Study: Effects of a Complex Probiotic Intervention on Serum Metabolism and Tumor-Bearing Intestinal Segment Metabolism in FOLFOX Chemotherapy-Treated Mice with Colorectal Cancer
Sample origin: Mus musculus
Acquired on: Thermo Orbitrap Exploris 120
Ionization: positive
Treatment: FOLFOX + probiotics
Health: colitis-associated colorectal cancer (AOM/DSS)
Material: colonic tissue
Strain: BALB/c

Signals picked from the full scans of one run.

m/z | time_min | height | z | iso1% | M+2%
106.086 | 3.27 | 2.4e5 | - | - | -
102.128 | 3.27 | 2.1e5 | - | - | -
179.118 | 3.27 | 2.0e5 | - | - | -
129.066 | 3.27 | 1.9e5 | - | - | -
276.166 | 3.28 | 1.7e6 | - | - | -
114.066 | 3.28 | 1.7e6 | - | - | -
72.081 | 3.28 | 1.1e6 | - | - | -
128.070 | 3.28 | 1.1e6 | - | - | -
182.092 | 3.28 | 1.1e6 | - | - | -
78.956 | 3.28 | 1.0e6 | - | - | -
89.107 | 3.28 | 1.0e6 | - | - | -
288.203 | 3.28 | 8.0e5 | - | - | -
317.193 | 3.28 | 6.8e5 | 1 | 12 | -
86.096 | 3.28 | 6.4e5 | - | - | -
213.123 | 3.28 | 6.1e5 | - | - | -
200.894 | 3.28 | 3.3e5 | - | - | -
156.077 | 3.28 | 3.0e5 | - | - | -
310.176 | 3.28 | 2.5e5 | - | - | -
357.224 | 3.28 | 2.5e5 | - | - | -
269.161 | 3.28 | 2.4e5 | - | - | -
165.066 | 3.28 | 2.1e5 | - | - | -
231.145 | 3.28 | 2.0e5 | - | - | -
178.107 | 3.28 | 1.9e5 | - | - | -
163.050 | 3.28 | 1.9e5 | - | - | -
144.927 | 3.29 | 2.2e6 | - | - | -
232.165 | 3.29 | 1.8e6 | - | - | -
162.112 | 3.29 | 1.6e6 | - | - | -
188.128 | 3.29 | 6.4e5 | - | - | -
157.083 | 3.29 | 5.6e5 | - | - | -
203.150 | 3.29 | 4.5e5 | - | - | -
270.121 | 3.29 | 2.8e5 | - | - | -
99.055 | 3.29 | 2.3e5 | - | - | -
345.947 | 3.30 | 2.2e6 | - | - | -
279.975 | 3.30 | 2.0e6 | - | - | -
174.011 | 3.30 | 9.8e5 | - | - | -
116.082 | 3.30 | 8.8e5 | - | - | -
266.923 | 3.30 | 3.4e5 | - | - | -
120.966 | 3.30 | 3.4e5 | - | - | -
144.048 | 3.30 | 2.9e5 | - | - | -
216.022 | 3.31 | 2.7e6 | - | - | -
256.014 | 3.31 | 1.9e6 | - | - | -
361.978 | 3.31 | 1.5e6 | - | - | -
202.969 | 3.31 | 1.3e6 | - | - | -
254.147 | 3.31 | 1.2e6 | - | - | -
443.982 | 3.31 | 5.7e5 | - | - | -
242.962 | 3.31 | 4.1e5 | - | - | -
128.947 | 3.31 | 3.8e5 | - | - | -
235.921 | 3.31 | 3.4e5 | - | - | -
348.926 | 3.31 | 2.6e5 | - | - | -
458.945 | 3.32 | 2.3e6 | - | - | -
284.972 | 3.32 | 2.3e6 | - | - | -
376.942 | 3.32 | 2.2e6 | - | - | -
520.919 | 3.32 | 2.1e6 | 1 | 52 | -
504.888 | 3.32 | 2.0e6 | - | - | -
646.911 | 3.32 | 1.9e6 | - | - | -
509.948 | 3.32 | 1.8e6 | - | - | -
586.891 | 3.32 | 1.8e6 | - | - | -
668.894 | 3.32 | 1.6e6 | - | - | -
462.030 | 3.32 | 1.6e6 | - | - | -
380.027 | 3.32 | 1.6e6 | - | - | -
542.927 | 3.32 | 1.6e6 | - | - | -
786.956 | 3.32 | 1.6e6 | - | - | -
146.019 | 3.32 | 1.3e6 | - | - | -
564.909 | 3.32 | 1.3e6 | - | - | -
626.910 | 3.32 | 1.2e6 | - | - | -
602.922 | 3.32 | 1.2e6 | 1 | 62 | 36
460.924 | 3.32 | 1.2e6 | - | - | -
366.975 | 3.32 | 1.1e6 | - | - | -
520.945 | 3.32 | 1.1e6 | - | - | -
730.894 | 3.32 | 1.0e6 | - | - | -
648.891 | 3.32 | 1.0e6 | - | - | -
567.992 | 3.32 | 9.9e5 | - | - | -
832.900 | 3.32 | 9.1e5 | - | - | -
482.906 | 3.32 | 9.1e5 | - | - | -
750.897 | 3.32 | 8.7e5 | - | - | -
591.951 | 3.32 | 8.1e5 | - | - | -
615.914 | 3.32 | 7.6e5 | - | - | -
448.978 | 3.32 | 7.4e5 | - | - | -
533.910 | 3.32 | 7.0e5 | - | - | -
673.956 | 3.32 | 6.8e5 | - | - | -
294.938 | 3.32 | 6.7e5 | - | - | -
308.933 | 3.32 | 6.6e5 | - | - | -
812.896 | 3.32 | 6.5e5 | - | - | -
708.914 | 3.32 | 6.4e5 | - | - | -
588.871 | 3.32 | 6.2e5 | - | - | -
684.925 | 3.32 | 5.9e5 | - | - | -
692.861 | 3.32 | 5.5e5 | - | - | -
952.941 | 3.32 | 5.2e5 | - | - | -
710.890 | 3.32 | 5.1e5 | - | - | -
790.917 | 3.32 | 5.0e5 | - | - | -
874.897 | 3.32 | 4.6e5 | - | - | -
792.893 | 3.32 | 4.4e5 | - | - | -
390.937 | 3.32 | 4.3e5 | - | - | -
90.976 | 3.32 | 4.1e5 | - | - | -
172.979 | 3.32 | 4.0e5 | - | - | -
752.877 | 3.32 | 4.0e5 | - | - | -
135.003 | 3.32 | 3.4e5 | - | - | -
816.854 | 3.32 | 3.2e5 | - | - | -
472.939 | 3.32 | 3.2e5 | - | - | -
896.880 | 3.32 | 2.8e5 | - | - | -
557.872 | 3.32 | 2.5e5 | - | - | -
898.857 | 3.32 | 2.4e5 | - | - | -
908.742 | 3.32 | 2.1e5 | - | - | -
784.978 | 3.33 | 2.8e6 | - | - | -
404.001 | 3.33 | 2.5e6 | - | - | -
472.997 | 3.33 | 2.2e6 | - | - | -
551.975 | 3.33 | 2.2e6 | - | - | -
704.953 | 3.33 | 2.1e6 | 1 | 20 | -
808.939 | 3.33 | 2.0e6 | - | - | -
390.994 | 3.33 | 2.0e6 | - | - | -
177.038 | 3.33 | 1.9e6 | - | - | -
287.070 | 3.33 | 1.8e6 | - | - | -
518.966 | 3.33 | 1.8e6 | - | - | -
761.017 | 3.33 | 1.7e6 | - | - | -
624.930 | 3.33 | 1.7e6 | 1 | 16 | -
728.914 | 3.33 | 1.6e6 | - | - | -
144.985 | 3.33 | 1.4e6 | - | - | -
866.981 | 3.33 | 1.4e6 | - | - | -
633.979 | 3.33 | 1.3e6 | - | - | -
254.982 | 3.33 | 1.3e6 | - | - | -
550.949 | 3.33 | 1.2e6 | - | - | -
706.932 | 3.33 | 1.2e6 | - | - | -
810.917 | 3.33 | 1.1e6 | - | - | -
660.964 | 3.33 | 1.1e6 | - | - | -
788.935 | 3.33 | 8.1e5 | - | - | -
492.908 | 3.33 | 6.9e5 | - | - | -
695.978 | 3.33 | 6.5e5 | - | - | -
872.919 | 3.33 | 6.3e5 | - | - | -
228.021 | 3.33 | 5.5e5 | - | - | -
670.874 | 3.33 | 4.8e5 | - | - | -
742.967 | 3.33 | 4.8e5 | - | - | -
870.939 | 3.33 | 4.6e5 | - | - | -
575.936 | 3.33 | 4.5e5 | - | - | -
172.030 | 3.33 | 4.3e5 | - | - | -
271.973 | 3.33 | 4.2e5 | - | - | -
553.954 | 3.33 | 4.0e5 | - | - | -
574.910 | 3.33 | 3.9e5 | - | - | -
894.900 | 3.33 | 3.5e5 | - | - | -
779.961 | 3.33 | 3.5e5 | - | - | -
336.985 | 3.33 | 3.4e5 | - | - | -
137.045 | 3.33 | 3.1e5 | - | - | -
626.882 | 3.33 | 2.6e5 | - | - | -
272.957 | 3.33 | 2.4e5 | - | - | -
387.969 | 3.35 | 2.3e6 | - | - | -
155.056 | 3.35 | 1.8e6 | - | - | -
328.035 | 3.35 | 1.7e6 | - | - | -
469.972 | 3.35 | 1.4e6 | - | - | -
529.993 | 3.35 | 1.3e6 | - | - | -
447.990 | 3.35 | 9.7e5 | - | - | -
449.969 | 3.35 | 8.3e5 | - | - | -
270.978 | 3.35 | 7.9e5 | - | - | -
509.965 | 3.35 | 6.1e5 | - | - | -
410.038 | 3.35 | 5.8e5 | - | - | -
365.987 | 3.35 | 4.5e5 | - | - | -
531.972 | 3.35 | 4.4e5 | - | - | -
511.970 | 3.35 | 3.3e5 | - | - | -
278.944 | 3.35 | 2.1e5 | - | - | -
133.074 | 3.36 | 2.1e6 | - | - | -
175.119 | 3.36 | 1.8e6 | - | - | -
246.032 | 3.36 | 8.5e5 | - | - | -
732.873 | 3.36 | 5.7e5 | - | - | -
471.951 | 3.36 | 5.1e5 | - | - | -
378.921 | 3.36 | 4.7e5 | - | - | -
595.952 | 3.36 | 3.4e5 | - | - | -
268.015 | 3.36 | 3.4e5 | - | - | -
533.951 | 3.36 | 3.3e5 | - | - | -
701.915 | 3.36 | 3.0e5 | - | - | -
555.932 | 3.36 | 2.8e5 | - | - | -
106.971 | 3.36 | 2.6e5 | - | - | -
116.082 | 3.37 | 2.0e6 | - | - | -
544.906 | 3.37 | 7.2e5 | - | - | -
522.924 | 3.37 | 6.8e5 | - | - | -
650.871 | 3.37 | 6.0e5 | - | - | -
544.881 | 3.37 | 6.0e5 | - | - | -
493.934 | 3.37 | 5.0e5 | - | - | -
309.986 | 3.37 | 4.8e5 | - | - | -
734.851 | 3.37 | 4.1e5 | - | - | -
400.903 | 3.38 | 2.3e6 | - | - | -
318.900 | 3.38 | 1.9e6 | - | - | -
462.902 | 3.38 | 1.1e6 | - | - | -
506.867 | 3.38 | 7.7e5 | - | - | -
628.888 | 3.38 | 7.7e5 | - | - | -
566.888 | 3.38 | 7.4e5 | - | - | -
317.924 | 3.38 | 6.7e5 | - | - | -
329.007 | 3.38 | 5.2e5 | - | - | -
194.127 | 3.38 | 4.1e5 | - | - | -
780.801 | 3.38 | 3.7e5 | - | - | -
736.831 | 3.38 | 3.5e5 | - | - | -
696.815 | 3.38 | 2.5e5 | - | - | -
446.846 | 3.39 | 2.5e6 | - | - | -
323.217 | 3.39 | 2.0e6 | - | - | -
570.847 | 3.39 | 1.8e6 | - | - | -
654.829 | 3.39 | 1.6e6 | 1 | 18 | -
266.098 | 3.39 | 1.4e6 | - | - | -
462.878 | 3.39 | 1.4e6 | - | - | -
676.811 | 3.39 | 1.3e6 | - | - | -
464.882 | 3.39 | 1.2e6 | - | - | -
546.886 | 3.39 | 1.2e6 | - | - | -
528.849 | 3.39 | 1.1e6 | - | - | -
524.904 | 3.39 | 1.0e6 | - | - | -
652.849 | 3.39 | 9.5e5 | - | - | -
484.885 | 3.39 | 9.4e5 | - | - | -
906.775 | 3.39 | 8.4e5 | - | - | -
530.828 | 3.39 | 8.0e5 | - | - | -
698.795 | 3.39 | 7.9e5 | - | - | -
353.228 | 3.39 | 7.8e5 | - | - | -
760.793 | 3.39 | 7.1e5 | - | - | -
125.021 | 3.39 | 6.7e5 | - | - | -
614.811 | 3.39 | 6.4e5 | - | - | -
968.776 | 3.39 | 5.7e5 | - | - | -
782.775 | 3.39 | 5.7e5 | - | - | -
694.846 | 3.39 | 5.7e5 | - | - | -
1052.758 | 3.39 | 5.5e5 | - | - | -
568.868 | 3.39 | 5.4e5 | - | - | -
118.061 | 3.39 | 5.2e5 | - | - | -
674.833 | 3.39 | 4.8e5 | - | - | -
411.010 | 3.39 | 4.7e5 | - | - | -
798.831 | 3.39 | 4.7e5 | - | - | -
358.893 | 3.39 | 4.4e5 | - | - | -
1074.739 | 3.39 | 4.3e5 | - | - | -
247.004 | 3.39 | 4.3e5 | - | - | -
966.797 | 3.39 | 4.0e5 | - | - | -
714.850 | 3.39 | 3.9e5 | - | - | -
672.852 | 3.39 | 3.6e5 | - | - | -
880.836 | 3.39 | 3.4e5 | - | - | -
954.683 | 3.39 | 3.4e5 | - | - | -
344.984 | 3.39 | 3.2e5 | - | - | -
712.871 | 3.39 | 3.2e5 | - | - | -
105.110 | 3.39 | 3.2e5 | - | - | -
236.922 | 3.39 | 2.9e5 | - | - | -
342.886 | 3.39 | 2.7e5 | - | - | -
634.815 | 3.39 | 2.5e5 | - | - | -
608.886 | 3.39 | 2.3e5 | - | - | -
424.864 | 3.40 | 2.6e6 | - | - | -
402.882 | 3.40 | 2.4e6 | - | - | -
486.865 | 3.40 | 2.1e6 | - | - | -
632.847 | 3.40 | 1.6e6 | 1 | 14 | -
526.883 | 3.40 | 1.5e6 | - | - | -
548.864 | 3.40 | 1.4e6 | 1 | 18 | -
508.846 | 3.40 | 1.4e6 | - | - | -
716.829 | 3.40 | 1.3e6 | 1 | 22 | -
800.811 | 3.40 | 1.2e6 | - | - | -
592.829 | 3.40 | 1.1e6 | - | - | -
738.811 | 3.40 | 8.5e5 | - | - | -
630.867 | 3.40 | 8.3e5 | - | - | -
882.815 | 3.40 | 7.2e5 | - | - | -
252.928 | 3.40 | 7.1e5 | - | - | -
884.792 | 3.40 | 6.8e5 | - | - | -
290.884 | 3.40 | 6.4e5 | - | - | -
590.850 | 3.40 | 6.1e5 | - | - | -
990.758 | 3.40 | 5.7e5 | - | - | -
380.899 | 3.40 | 5.5e5 | - | - | -
844.773 | 3.40 | 5.0e5 | - | - | -
758.814 | 3.40 | 4.8e5 | - | - | -
875.775 | 3.40 | 4.1e5 | - | - | -
568.842 | 3.40 | 4.0e5 | - | - | -
1136.740 | 3.40 | 4.0e5 | - | - | -
796.852 | 3.40 | 3.1e5 | - | - | -
928.755 | 3.40 | 2.9e5 | - | - | -
895.782 | 3.40 | 2.6e5 | - | - | -
864.781 | 3.40 | 2.3e5 | - | - | -
720.775 | 3.40 | 2.3e5 | - | - | -
658.775 | 3.40 | 2.2e5 | - | - | -
319.895 | 3.41 | 9.5e5 | - | - | -
822.793 | 3.41 | 8.3e5 | - | - | -
486.839 | 3.41 | 7.5e5 | - | - | -
552.810 | 3.41 | 6.2e5 | - | - | -
262.981 | 3.41 | 4.7e5 | - | - | -
208.938 | 3.41 | 4.7e5 | - | - | -
636.792 | 3.41 | 4.6e5 | - | - | -
203.139 | 3.41 | 4.4e5 | - | - | -
853.793 | 3.41 | 3.7e5 | - | - | -
904.797 | 3.41 | 3.3e5 | - | - | -
426.987 | 3.41 | 3.2e5 | - | - | -
1050.780 | 3.41 | 3.1e5 | - | - | -
1032.747 | 3.41 | 2.8e5 | - | - | -
261.130 | 3.41 | 2.2e5 | - | - | -
689.905 | 3.41 | 2.1e5 | - | - | -
959.758 | 3.41 | 2.0e5 | - | - | -
592.804 | 3.41 | 2.0e5 | - | - | -
296.918 | 3.42 | 7.2e5 | - | - | -
359.888 | 3.42 | 3.4e5 | - | - | -
571.845 | 3.42 | 3.2e5 | - | - | -
438.859 | 3.42 | 3.0e5 | - | - | -
778.828 | 3.42 | 2.8e5 | - | - | -
250.892 | 3.44 | 6.6e5 | - | - | -
335.927 | 3.44 | 3.0e5 | - | - | -
425.859 | 3.44 | 2.8e5 | - | - | -
210.133 | 3.45 | 7.1e5 | - | - | -
401.898 | 3.45 | 1.9e5 | - | - | -
267.107 | 3.45 | 1.9e5 | - | - | -
144.102 | 3.46 | 2.1e6 | - | - | -
331.932 | 3.46 | 1.9e6 | - | - | -
265.960 | 3.46 | 1.2e6 | - | - | -
347.963 | 3.46 | 9.1e5 | - | - | -
371.924 | 3.46 | 9.1e5 | - | - | -
307.970 | 3.46 | 8.4e5 | - | - | -
133.074 | 3.46 | 7.5e5 | - | - | -
246.156 | 3.46 | 7.5e5 | - | - | -
437.896 | 3.46 | 6.8e5 | - | - | -
132.083 | 3.46 | 6.4e5 | - | - | -
413.935 | 3.46 | 5.3e5 | - | - | -
132.070 | 3.46 | 5.2e5 | - | - | -
202.006 | 3.46 | 4.5e5 | - | - | -
453.927 | 3.46 | 3.9e5 | - | - | -
288.203 | 3.46 | 3.7e5 | - | - | -
477.889 | 3.46 | 3.5e5 | - | - | -
389.973 | 3.46 | 3.0e5 | - | - | -
645.879 | 3.46 | 2.9e5 | - | - | -
519.899 | 3.46 | 2.8e5 | - | - | -
561.896 | 3.46 | 2.7e5 | - | - | -
241.999 | 3.46 | 2.7e5 | - | - | -
225.967 | 3.46 | 2.0e5 | - | - | -
495.937 | 3.46 | 2.0e5 | - | - | -
132.085 | 3.46 | 2.0e5 | - | - | -
186.149 | 3.46 | 1.9e5 | - | - | -
174.148 | 3.46 | 1.9e5 | - | - | -
116.082 | 3.47 | 1.5e6 | - | - | -
204.123 | 3.47 | 1.2e6 | 1 | 10 | -
76.039 | 3.47 | 5.2e5 | - | - | -
159.996 | 3.47 | 2.1e5 | - | - | -
126.102 | 3.48 | 2.9e6 | 1 | 6 | -
102.091 | 3.48 | 2.7e6 | - | - | -
188.176 | 3.48 | 1.8e6 | - | - | -
130.097 | 3.48 | 1.4e6 | - | - | -
332.193 | 3.48 | 7.9e5 | - | - | -
85.132 | 3.48 | 6.4e5 | - | - | -
125.082 | 3.48 | 6.0e5 | - | - | -
70.065 | 3.48 | 3.8e5 | - | - | -
253.923 | 3.48 | 2.9e5 | - | - | -
127.123 | 3.48 | 2.8e5 | - | - | -
176.103 | 3.48 | 2.4e5 | - | - | -
295.934 | 3.48 | 2.3e5 | - | - | -
132.066 | 3.48 | 1.9e5 | - | - | -
229.962 | 3.48 | 1.8e5 | - | - | -
99.055 | 3.49 | 1.9e6 | - | - | -
190.144 | 3.49 | 1.6e6 | 1 | 10 | -
464.262 | 3.49 | 5.4e5 | - | - | -
102.066 | 3.49 | 5.0e5 | - | - | -
160.097 | 3.49 | 4.9e5 | - | - | -
132.071 | 3.49 | 4.8e5 | - | - | -
78.956 | 3.49 | 3.5e5 | - | - | -
246.119 | 3.49 | 3.1e5 | - | - | -
103.069 | 3.49 | 2.1e5 | - | - | -
109.076 | 3.49 | 1.9e5 | - | - | -
246.108 | 3.50 | 1.2e6 | 1 | 8 | -
212.974 | 3.50 | 7.1e5 | - | - | -
190.993 | 3.50 | 6.7e5 | - | - | -
166.053 | 3.50 | 6.6e5 | - | - | -
252.967 | 3.50 | 3.4e5 | - | - | -
318.939 | 3.50 | 3.2e5 | - | - | -
367.143 | 3.50 | 3.1e5 | - | - | -
184.920 | 3.50 | 2.8e5 | - | - | -
358.931 | 3.50 | 2.4e5 | - | - | -
74.071 | 3.50 | 2.3e5 | - | - | -
217.991 | 3.50 | 2.3e5 | - | - | -
196.009 | 3.50 | 2.2e5 | - | - | -
294.978 | 3.50 | 2.1e5 | - | - | -
189.970 | 3.50 | 2.1e5 | - | - | -
248.149 | 3.50 | 1.8e5 | - | - | -
146.165 | 3.51 | 2.8e6 | - | - | -
206.048 | 3.51 | 8.5e5 | - | - | -
384.150 | 3.51 | 5.2e5 | - | - | -
84.081 | 3.51 | 3.4e5 | - | - | -
270.156 | 3.51 | 2.8e5 | - | - | -
75.055 | 3.51 | 2.4e5 | - | - | -
189.179 | 3.51 | 2.1e5 | - | - | -
120.065 | 3.52 | 1.8e6 | - | - | -
288.166 | 3.52 | 1.3e6 | - | - | -
142.134 | 3.52 | 9.5e5 | 1 | 9 | -
310.113 | 3.52 | 4.6e5 | - | - | -
274.092 | 3.52 | 3.6e5 | - | - | -
257.124 | 3.52 | 3.0e5 | - | - | -
239.150 | 3.52 | 2.4e5 | - | - | -
199.119 | 3.52 | 2.3e5 | - | - | -
125.107 | 3.52 | 1.8e5 | - | - | -
178.107 | 3.54 | 1.7e6 | 1 | 6 | -
213.098 | 3.54 | 1.3e6 | - | - | -
318.986 | 3.54 | 1.2e6 | - | - | -
379.007 | 3.54 | 9.1e5 | - | - | -
332.095 | 3.54 | 7.6e5 | - | - | -
129.066 | 3.54 | 6.6e5 | - | - | -
227.114 | 3.54 | 5.7e5 | - | - | -
393.169 | 3.54 | 4.9e5 | - | - | -
354.077 | 3.54 | 4.9e5 | - | - | -
289.187 | 3.54 | 4.7e5 | - | - | -
275.171 | 3.54 | 4.0e5 | - | - | -
400.989 | 3.54 | 3.7e5 | - | - | -
102.055 | 3.54 | 3.5e5 | - | - | -
306.159 | 3.54 | 3.5e5 | - | - | -
402.969 | 3.54 | 3.4e5 | - | - | -
173.103 | 3.54 | 3.2e5 | - | - | -
160.108 | 3.54 | 2.9e5 | - | - | -
256.094 | 3.54 | 2.5e5 | - | - | -
204.098 | 3.54 | 2.4e5 | - | - | -
292.102 | 3.54 | 2.3e5 | - | - | -
231.033 | 3.54 | 2.0e5 | - | - | -
149.042 | 3.54 | 1.9e5 | - | - | -
253.015 | 3.55 | 2.5e6 | - | - | -
241.095 | 3.55 | 2.3e6 | - | - | -
